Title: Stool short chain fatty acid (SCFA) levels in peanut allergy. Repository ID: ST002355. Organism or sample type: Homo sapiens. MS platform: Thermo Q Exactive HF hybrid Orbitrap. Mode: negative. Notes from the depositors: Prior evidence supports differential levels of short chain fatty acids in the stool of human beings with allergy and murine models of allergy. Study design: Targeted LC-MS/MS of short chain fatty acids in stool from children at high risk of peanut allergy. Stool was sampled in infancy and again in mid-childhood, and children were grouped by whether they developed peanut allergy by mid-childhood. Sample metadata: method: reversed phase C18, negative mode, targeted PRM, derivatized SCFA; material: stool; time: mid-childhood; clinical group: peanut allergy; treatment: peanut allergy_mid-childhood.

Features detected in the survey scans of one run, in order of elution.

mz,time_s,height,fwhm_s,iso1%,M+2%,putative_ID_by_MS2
360.0013,491,9.2e4,5,-,-,
403.1011,491,7.2e4,3,-,-,
434.9987,491,7.2e4,5,-,-,
340.0244,491,6.8e4,5,-,-,
193.0089,491,4.6e4,10,-,-,
335.0335,491,4.6e4,6,-,-,
222.0884,492,5.1e7,4,11,1,C10H12N3O3-
258.0652,492,4.0e6,4,12,32,
268.0941,492,5.9e5,4,14,-,
484.1800,492,3.1e5,3,37,25,
290.0761,492,9.9e4,4,-,-,
367.0110,492,9.2e4,4,-,-,
481.1612,492,7.1e4,3,-,-,
319.9871,492,5.1e4,3,-,-,
320.0560,492,4.4e4,3,-,-,
285.0842,492,5.6e5,4,12,-,
223.0856,492,4.7e5,4,-,-,
445.1846,492,9.9e4,3,-,-,
351.9693,492,4.4e4,5,-,-,
320.9769,493,1.3e5,4,-,-,
458.1436,493,1.2e5,3,-,-,
318.9791,493,1.8e5,4,-,-,
336.0816,493,7.8e4,4,-,-,
232.7636,495,4.6e4,8,-,-,
303.9138,497,2.0e5,60,-,-,
275.9188,497,5.7e4,60,-,-,
215.8682,497,7.7e4,59,-,-,
228.9939,497,5.4e4,59,-,-,
325.0945,498,1.1e5,3,21,-,
171.8310,499,4.8e4,3,-,-,
197.9227,500,4.8e4,61,-,-,
353.8963,501,4.8e4,62,-,-,
171.8311,501,5.0e4,6,-,-,
316.1979,503,1.3e5,3,16,-,
217.8653,503,4.9e4,59,-,-,
222.0883,506,2.2e5,3,-,-,
194.9238,507,1.0e5,59,-,-,
306.0734,508,6.7e4,3,16,-,
205.8394,509,1.3e5,59,-,-,
171.8311,510,5.4e4,12,-,-,
167.8360,513,1.5e5,56,-,-,
169.8330,513,1.4e5,56,-,-,
207.8364,513,1.3e5,59,-,-,
209.8335,513,4.6e4,58,-,-,
222.0519,517,8.2e4,3,11,-,
456.1280,518,5.9e4,3,21,-,
387.1064,519,6.0e4,3,16,-,
310.1604,519,1.3e5,3,15,-,
347.2442,522,4.2e4,3,25,-,
171.8311,523,5.4e4,9,-,-,
171.8310,527,4.2e4,2,-,-,
263.8778,529,5.4e5,3,7,76,
165.9783,529,2.8e5,3,7,9,
363.7742,529,8.3e4,4,-,-,
361.7765,529,5.9e4,4,-,-,
365.7715,529,4.9e4,4,-,-,
267.8731,529,7.8e4,3,10,11,
294.9822,531,6.2e4,35,-,-,
171.8312,531,4.1e4,4,-,-,
171.8311,533,4.2e4,2,-,-,
231.0061,534,9.4e4,23,-,-,
322.1411,534,4.3e4,3,18,-,
228.9904,534,1.5e5,28,7,4,
401.1219,535,1.3e6,3,19,2,
437.0987,535,1.7e5,3,18,33,
464.1175,536,7.9e4,3,20,-,
293.0069,537,1.8e5,30,8,-,
274.9964,537,5.0e4,41,-,-,
215.1286,537,2.1e5,4,13,-,
266.1149,538,1.1e5,3,13,-,
171.8311,539,4.6e4,6,-,-,
268.0764,541,9.2e4,3,13,-,
171.8311,543,4.1e4,2,-,-,
401.1219,545,6.8e4,3,17,-,
171.8310,545,4.1e4,4,-,-,
261.8512,546,5.8e4,64,-,-,
245.1606,546,1.3e6,4,12,1,
244.1544,547,1.6e5,3,-,-,
281.1375,547,7.4e4,3,-,-,
171.9800,547,2.9e5,3,6,32,
247.0010,547,1.9e5,27,6,-,
171.8312,547,4.1e4,4,-,-,
453.2864,548,2.1e5,3,29,5,
407.2808,548,7.8e4,2,23,-,
443.0962,549,8.5e4,3,17,-,
236.1040,550,5.4e6,4,12,1,
272.0811,550,3.1e5,4,11,34,
183.0042,550,2.8e5,3,7,-,
299.0999,550,1.4e5,3,14,-,
332.9946,550,4.9e4,3,-,-,
237.1012,551,5.9e4,3,-,-,
282.1098,551,5.1e4,3,-,-,
307.0509,552,6.4e4,3,-,-,
370.0257,553,5.9e4,6,-,-,
391.0869,553,5.0e4,4,-,-,
335.1926,554,9.5e4,4,-,-,
284.1315,554,7.4e4,4,-,-,
283.2189,554,4.3e4,2,-,-,
342.0515,554,5.3e5,6,8,64,
345.0571,554,1.4e5,4,-,-,
389.0772,554,6.8e4,5,-,-,
245.1604,555,2.1e8,4,11,1,
281.1374,555,1.6e7,4,13,31,
291.1663,555,4.3e6,4,12,-,
491.3289,555,2.6e6,4,21,3,
308.1565,555,2.4e6,6,11,-,
246.1584,555,2.1e6,4,9,11,
490.3227,555,6.2e5,3,-,-,
290.1600,555,5.6e5,4,-,-,
313.1483,555,5.4e5,4,10,-,
390.0835,555,4.2e5,4,-,-,
359.1539,555,2.9e5,5,17,-,
343.0595,555,2.2e5,4,-,-,
458.0711,555,2.2e5,4,-,-,
341.0043,555,1.8e5,38,-,-,
343.1282,555,1.5e5,4,-,-,
343.1377,555,1.2e5,5,-,-,
352.0804,555,1.0e5,4,-,-,
310.9313,555,8.6e4,7,-,-,
341.0451,555,7.7e4,6,-,-,
349.0815,555,7.7e4,5,-,-,
362.0907,555,6.1e4,4,-,-,
487.1787,555,5.9e4,3,-,-,
325.0131,555,5.6e4,16,-,-,
244.1545,555,2.6e7,4,-,-,
243.1484,555,3.4e6,4,-,-,
280.1312,555,2.1e6,4,-,-,
363.0968,555,3.9e5,4,10,-,
307.1502,555,3.1e5,5,-,-,
242.1768,555,2.8e5,3,15,-,
282.1347,555,1.7e5,4,-,-,
347.0860,555,1.4e5,6,-,-,
489.3164,555,1.3e5,2,-,-,
229.1654,555,9.0e4,4,-,-,
380.0548,555,8.0e4,5,-,-,
452.9234,555,5.8e4,3,-,-,
221.0040,555,5.2e4,9,-,-,
312.1419,555,5.2e4,5,-,-,
455.1728,555,4.5e4,4,-,-,
190.0141,555,4.2e4,77,-,-,
282.1283,556,6.3e5,4,-,-,
279.1248,556,2.3e5,4,-,-,
289.1538,556,9.0e4,3,-,-,
346.0467,556,8.0e4,6,-,-,
343.0429,556,6.8e4,5,-,-,
307.0225,556,6.6e4,58,-,-,
319.0025,556,5.6e4,7,-,-,
337.0574,556,5.2e4,5,-,-,
242.1421,556,4.9e5,4,-,-,
337.0133,556,4.8e4,11,-,-,
306.1439,556,6.2e4,4,-,-,
237.0355,556,4.6e4,17,-,-,
241.1356,557,6.0e4,3,-,-,
353.0046,557,5.5e4,2,-,-,
197.9227,557,5.2e4,12,-,-,
238.9315,557,4.8e4,84,-,-,
282.1097,558,7.5e4,4,26,-,
353.8963,558,5.0e4,13,-,-,
236.1040,558,5.3e6,4,12,1,
272.0810,558,3.0e5,4,11,30,
299.0999,559,1.2e5,3,-,-,
237.1011,559,5.8e4,3,-,-,
332.9949,559,5.0e4,3,-,-,
334.9928,559,4.2e4,3,-,-,
205.8393,560,1.0e5,11,-,-,
409.0907,560,6.1e4,3,21,-,
215.9299,561,5.7e4,3,-,-,
261.8511,561,5.5e4,14,-,-,
169.8330,561,9.2e4,9,-,-,
217.9279,562,5.1e4,3,-,-,
303.9138,562,1.8e5,12,-,-,
207.8364,562,9.7e4,11,-,-,
215.8682,562,5.5e4,12,-,-,
275.9188,562,4.6e4,12,-,-,
367.0566,563,2.1e5,3,13,28,
399.0674,563,7.3e4,3,14,-,
331.0800,563,1.8e6,3,15,1,
377.0855,563,2.2e5,3,17,-,
394.0756,563,1.4e5,3,15,-,
167.8360,564,1.2e5,9,-,-,
427.1011,566,5.0e5,3,20,3,
300.0992,566,7.3e4,3,14,-,
415.1377,567,4.2e4,3,-,-,
239.1854,567,6.5e4,1,-,-,
326.9887,568,1.2e5,49,-,-,
365.9849,568,4.4e4,3,-,-,
340.0088,569,7.4e4,6,-,-,
363.9882,569,6.9e4,6,-,-,
297.1284,569,2.7e5,3,-,-,
397.0307,569,5.4e4,3,-,-,
339.0481,569,4.8e4,5,-,-,
336.0138,570,6.0e5,5,10,74,
276.0968,570,1.7e5,4,-,-,
337.0906,570,1.1e5,4,-,-,
343.0437,570,1.0e5,5,-,-,
329.1549,570,9.7e4,4,-,-,
223.1278,570,9.7e4,4,-,-,
278.9910,570,7.1e4,14,-,-,
327.1392,570,6.5e4,4,-,-,
278.0936,570,5.5e4,5,-,-,
348.0408,570,5.2e4,5,-,-,
301.0118,570,5.1e4,5,-,-,
331.0193,570,4.6e4,5,-,-,
239.1227,570,2.2e8,4,12,-,
275.0999,570,1.7e7,4,12,33,
285.1285,570,4.0e6,4,13,-,
479.2535,570,2.9e6,3,26,3,
302.1187,570,2.3e6,5,12,-,
240.1201,570,2.2e6,4,9,7,
307.1105,570,5.1e5,4,14,-,
384.0458,570,4.4e5,4,13,-,
357.0590,570,3.3e5,5,13,-,
337.0219,570,2.5e5,3,-,-,
341.0482,570,1.7e5,5,-,-,
337.1002,570,1.1e5,3,-,-,
346.0425,570,9.8e4,4,-,-,
274.0935,570,8.9e4,5,-,-,
232.9854,570,7.1e4,9,-,-,
371.0150,570,6.5e4,4,-,-,
286.1256,570,5.4e4,5,-,-,
196.1166,570,5.1e4,5,-,-,
481.1412,570,5.0e4,5,-,-,
382.0503,570,4.4e4,2,-,-,
347.0504,570,4.1e4,4,-,-,
452.0332,571,2.4e5,5,22,-,
353.1161,571,2.3e5,5,21,-,
339.0195,571,1.7e5,4,-,-,
384.9360,571,1.1e5,4,-,-,
417.1290,571,4.8e4,5,-,-,
226.9112,571,4.4e4,7,-,-,
238.1169,571,1.0e6,4,-,-,
476.2348,571,1.4e5,3,-,-,
255.0261,571,9.4e4,17,-,-,
374.0168,571,7.4e4,5,-,-,
273.0845,571,6.5e4,3,-,-,
368.9994,571,6.2e4,44,-,-,
236.1043,572,7.1e6,4,11,-,
282.1096,572,1.2e5,3,-,-,
205.0090,572,5.4e4,20,-,-,
381.0190,572,4.2e4,2,-,-,
274.0781,572,2.0e5,3,-,-,
272.0810,572,5.6e5,4,-,-,
192.9283,572,2.2e5,5,-,-,
299.0999,573,8.8e4,4,-,-,
256.0728,573,1.4e5,3,-,-,
358.9951,573,1.0e5,62,-,-,
312.1365,574,4.6e4,2,-,-,
230.7663,574,4.1e4,4,-,-,
266.1308,574,4.2e4,2,-,-,
232.7638,574,4.2e4,8,-,-,
250.9269,577,1.6e5,4,8,59,
171.8311,578,4.5e4,8,-,-,
279.0074,579,1.3e5,14,-,-,
307.0225,579,5.3e4,16,-,-,
318.0925,581,6.6e4,3,18,-,
315.0739,581,4.6e4,3,-,-,
171.8311,583,4.1e4,3,-,-,
192.0410,584,1.2e5,3,9,-,
222.0519,586,1.0e5,3,12,-,
171.9800,588,6.1e5,3,6,31,
246.9811,590,1.5e5,13,-,-,
338.0763,591,4.6e4,3,-,-,
270.0887,591,4.4e6,3,15,1,
333.0845,591,1.6e5,3,14,-,
368.9771,591,4.1e4,3,-,-,
306.0654,592,2.6e5,3,17,33,
366.9791,592,5.8e4,3,-,-,
222.9998,596,6.5e4,55,-,-,
336.1760,597,4.1e4,6,-,-,
229.1444,598,4.7e4,3,-,-,
188.9510,602,8.3e4,12,-,-,
210.0960,603,7.0e4,4,-,-,
217.9279,603,5.9e4,3,-,-,
215.9299,604,6.0e4,3,-,-,
342.8217,604,4.8e4,4,-,-,
443.0962,604,4.1e4,3,21,-,
305.1186,604,1.1e5,3,23,-,
340.8239,604,1.1e5,4,-,-,
338.8259,604,4.9e4,4,-,-,
351.1241,605,8.9e4,2,23,-,
210.0517,605,3.3e5,4,10,-,
200.0228,605,2.7e5,3,7,34,
423.2870,605,5.6e4,2,24,-,
164.0457,605,2.8e6,4,7,-,
264.9919,605,5.2e5,11,-,-,
190.9482,605,5.2e4,12,-,-,
344.9792,606,4.6e4,6,-,-,
264.0563,606,4.6e4,3,-,-,
238.9947,606,9.8e4,11,-,-,
379.0801,607,6.8e4,3,18,-,
260.9968,607,4.1e4,12,-,-,
325.0130,607,1.3e5,14,8,-,
423.2870,609,6.2e4,3,24,-,
310.9974,610,2.3e5,15,7,-,
206.0568,612,1.0e5,3,-,-,
420.1571,613,7.2e4,3,28,-,
216.9655,616,3.6e6,3,7,32,
305.0822,616,6.2e4,3,23,-,
296.9980,616,2.3e5,7,-,-,
171.8311,617,4.2e4,11,-,-,
323.1152,618,1.2e5,3,23,-,
369.1208,618,4.4e4,3,-,-,
260.9158,621,2.0e5,3,6,73,
355.0041,623,4.1e4,38,-,-,
420.1683,624,6.7e4,3,23,-,
334.1209,626,6.5e4,3,19,-,
171.8311,629,4.1e4,3,-,-,
281.0027,631,4.5e4,7,-,-,
278.9874,632,5.1e4,10,-,-,
286.0967,635,4.7e4,3,-,-,
250.1198,635,8.2e5,3,13,-,
351.1242,635,7.1e4,3,21,-,
227.1288,636,4.3e4,4,-,-,
262.1199,638,1.2e5,3,13,-,
320.0810,638,1.2e5,3,18,30,
284.1043,638,1.8e6,3,16,1,
166.0502,638,1.5e5,3,9,-,
347.1000,638,7.7e4,3,14,-,
261.1890,639,7.1e4,3,15,-,
251.0926,641,1.9e5,5,16,-,
207.1024,641,7.4e4,6,-,-,
208.0725,641,5.6e4,3,-,-,
347.0103,644,7.9e4,3,15,72,
422.1840,644,7.0e4,3,24,-,
250.1197,644,1.1e7,3,13,1,
286.0967,644,5.9e5,3,14,34,
296.1254,644,2.6e5,3,14,-,
313.1157,644,2.4e5,4,15,-,
251.1172,644,1.2e5,3,-,-,
368.0558,644,4.6e4,3,-,-,
436.1015,645,7.1e4,3,21,-,
199.0760,646,1.3e5,3,16,-,
216.9656,646,2.8e5,3,7,34,
305.0071,647,4.7e4,6,-,-,
240.9905,647,1.5e5,6,7,-,
243.0061,648,5.3e4,6,-,-,
236.0676,650,1.2e5,3,12,-,
171.8311,650,5.4e4,5,-,-,
193.0865,651,3.1e5,4,13,-,
243.1602,654,1.2e5,3,-,-,
206.0568,656,3.1e5,3,10,-,
